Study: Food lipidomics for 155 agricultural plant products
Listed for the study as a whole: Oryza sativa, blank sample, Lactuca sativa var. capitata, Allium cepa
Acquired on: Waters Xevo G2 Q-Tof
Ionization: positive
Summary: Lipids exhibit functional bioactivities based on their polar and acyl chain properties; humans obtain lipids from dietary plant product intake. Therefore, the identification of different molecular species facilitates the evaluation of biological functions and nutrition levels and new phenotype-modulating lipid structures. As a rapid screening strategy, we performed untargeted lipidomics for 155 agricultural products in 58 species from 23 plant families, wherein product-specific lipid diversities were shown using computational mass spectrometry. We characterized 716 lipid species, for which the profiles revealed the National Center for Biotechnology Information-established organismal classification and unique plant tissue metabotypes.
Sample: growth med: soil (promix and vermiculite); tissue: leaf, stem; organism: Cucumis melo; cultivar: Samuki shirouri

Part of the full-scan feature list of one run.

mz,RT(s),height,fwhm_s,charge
156.144,671,3.8e2,1,-
183.154,671,5.0e2,5,-
907.524,671,3.7e2,5,-
893.561,671,3.5e2,3,-
155.120,672,5.6e2,8,-
994.926,672,1.3e3,7,1
183.149,672,9.1e2,28,-
409.376,672,4.4e2,2,-
711.492,672,4.2e2,1,-
427.379,672,5.2e2,3,-
1036.945,672,4.4e2,2,-
714.499,672,3.8e2,3,-
893.544,672,5.0e2,6,-
536.427,672,4.9e2,1,-
996.930,673,4.7e2,4,-
112.112,673,3.9e2,2,-
690.500,673,4.2e2,3,-
409.384,673,4.4e2,2,-
142.126,673,3.4e2,6,-
688.475,673,7.3e2,2,-
945.858,673,4.2e2,5,-
279.165,673,3.3e2,2,-
872.580,674,7.0e2,3,-
981.928,674,9.6e2,4,-
129.101,674,3.7e2,3,-
968.931,674,6.6e2,4,1
171.150,674,6.0e2,3,-
279.151,674,4.0e2,3,-
871.560,674,8.7e2,2,-
942.918,674,7.4e2,3,-
190.958,674,7.4e2,6,-
170.130,675,1.4e3,23,-
199.170,675,7.4e2,2,-
893.532,675,5.2e2,2,-
996.946,675,3.7e2,2,1
1036.961,675,3.4e2,2,-
983.948,675,1.3e3,2,-
995.913,675,7.2e2,2,-
392.286,675,4.5e2,4,-
689.509,675,4.0e2,2,-
981.930,676,6.1e2,4,-
125.107,676,5.9e2,2,-
1025.956,676,4.8e2,3,-
894.552,676,4.8e2,2,-
301.221,676,3.8e2,2,-
171.140,676,3.3e2,2,-
942.912,676,8.7e2,2,-
118.089,676,3.6e2,2,-
758.552,677,5.8e2,3,-
946.865,677,3.9e2,1,-
945.840,677,3.6e2,3,-
392.280,677,3.4e2,2,-
409.385,677,8.6e2,1,-
942.890,677,4.5e2,2,-
427.373,677,6.1e2,1,-
1046.948,678,6.8e2,2,-
450.360,678,6.1e2,1,-
142.122,678,5.2e2,4,-
712.482,678,4.5e2,6,-
1193.133,678,3.5e2,1,-
409.375,678,5.8e2,3,-
1194.110,678,5.6e2,5,-
872.534,678,5.0e2,1,-
129.101,678,5.6e2,2,-
1023.934,678,4.8e2,3,-
894.547,678,3.9e2,4,-
984.933,678,6.8e2,6,-
1024.979,678,6.4e2,2,-
151.125,678,5.5e2,3,-
301.220,678,4.5e2,3,-
156.142,678,3.8e2,3,-
714.510,679,5.0e2,4,-
965.912,679,4.5e2,1,-
392.298,679,3.5e2,3,-
690.506,679,8.4e2,4,-
155.118,679,7.1e2,3,-
139.124,679,5.7e2,10,-
990.892,679,4.5e2,1,-
142.126,679,3.8e2,3,-
892.869,679,6.4e2,4,-
893.509,679,5.9e2,5,-
409.383,679,8.2e2,4,-
170.155,679,5.3e2,4,-
1244.053,679,4.8e2,1,-
158.154,679,3.8e2,9,-
427.381,680,6.4e2,4,-
171.135,680,6.0e2,2,-
872.578,680,5.1e2,3,-
1046.957,680,8.9e2,2,-
427.373,680,5.8e2,3,-
392.290,680,4.5e2,3,-
147.932,681,1.1e3,26,-
1047.959,681,1.0e3,2,-
188.958,681,9.1e2,10,-
690.496,681,6.3e2,3,-
756.554,681,5.3e2,5,-
536.434,681,4.1e2,2,-
111.093,681,1.3e3,14,-
279.158,681,5.3e2,4,-
171.151,681,4.2e2,1,-
1195.110,681,3.7e2,3,-
125.108,681,6.6e2,5,-
872.564,681,5.4e2,8,-
895.546,681,4.2e2,2,-
983.903,681,4.7e2,2,-
1244.049,682,6.1e2,1,-
199.170,682,4.4e2,2,-
130.119,682,3.7e2,1,-
149.932,682,1.2e3,1,-
1048.955,682,6.9e2,2,-
693.442,682,4.7e2,1,-
156.137,682,3.4e2,4,-
689.486,682,5.3e2,2,-
279.161,682,3.8e2,3,-
392.281,683,4.1e2,2,-
171.152,683,4.5e2,2,-
536.428,683,4.0e2,3,-
688.490,684,9.5e2,5,-
982.934,684,5.3e2,2,-
171.149,684,4.9e2,5,-
1046.953,684,4.7e2,3,1
392.285,684,4.2e2,2,-
871.573,684,8.6e2,3,-
392.291,684,5.8e2,2,-
427.371,684,5.2e2,2,-
129.101,684,4.1e2,3,-
207.157,684,5.9e2,3,-
171.138,684,5.7e2,1,-
139.121,685,5.9e2,4,-
712.464,685,4.8e2,1,-
1244.069,685,3.5e2,5,-
710.469,685,3.3e2,6,-
190.958,685,7.3e2,8,-
689.494,685,4.3e2,2,-
427.389,686,4.0e2,3,-
450.351,686,6.3e2,1,-
871.584,686,8.9e2,2,-
279.160,686,6.4e2,1,-
712.493,686,5.6e2,6,-
125.106,686,5.3e2,1,-
693.456,686,3.6e2,3,-
371.318,686,3.3e2,2,-
893.530,687,4.1e2,2,-
942.919,687,3.4e2,5,-
199.169,687,5.6e2,2,-
1195.116,687,4.9e2,2,-
190.961,687,8.1e2,2,-
688.467,687,5.1e2,3,-
688.474,687,7.8e2,3,-
1244.033,687,3.8e2,2,-
151.124,688,7.5e2,2,-
171.138,688,7.4e2,3,-
1195.136,688,5.1e2,1,-
758.561,688,3.4e2,3,-
142.124,688,4.4e2,5,-
688.490,689,8.8e2,5,1
171.152,689,4.9e2,2,-
894.546,689,4.1e2,6,-
156.141,689,3.5e2,9,-
158.154,689,3.7e2,3,-
1196.143,689,4.8e2,3,-
139.128,689,3.5e2,3,-
871.570,689,1.0e3,3,1
188.959,689,8.8e2,7,-
114.094,689,4.9e2,3,-
241.207,690,3.3e2,2,-
155.119,691,5.9e2,4,-
151.122,691,4.6e2,1,-
693.443,691,4.1e2,3,-
1285.974,691,3.6e2,2,-
121.121,691,3.3e2,6,-
199.164,691,3.3e2,3,-
689.499,691,6.3e2,4,-
1195.141,691,4.9e2,2,-
171.146,691,6.7e2,4,-
158.156,691,4.6e2,3,-
409.385,692,8.4e2,2,-
688.504,692,5.4e2,2,-
695.449,692,5.2e2,2,-
872.586,692,4.9e2,5,-
690.504,692,7.2e2,3,-
112.110,692,3.8e2,1,-
183.147,693,4.9e2,3,-
536.440,693,3.3e2,2,-
301.215,693,7.6e2,2,-
756.539,693,4.3e2,4,-
982.931,693,6.0e2,3,-
125.105,694,6.3e2,1,-
427.380,694,6.2e2,7,-
219.181,694,5.8e2,2,-
279.159,694,5.6e2,2,-
410.387,694,5.2e2,4,-
995.952,694,3.8e2,2,-
954.920,694,9.3e2,4,1
139.124,694,7.8e2,2,-
114.096,694,4.1e2,2,-
338.342,694,3.8e2,3,-
156.140,694,3.6e2,2,-
536.448,695,3.8e2,1,-
137.107,695,3.6e2,2,-
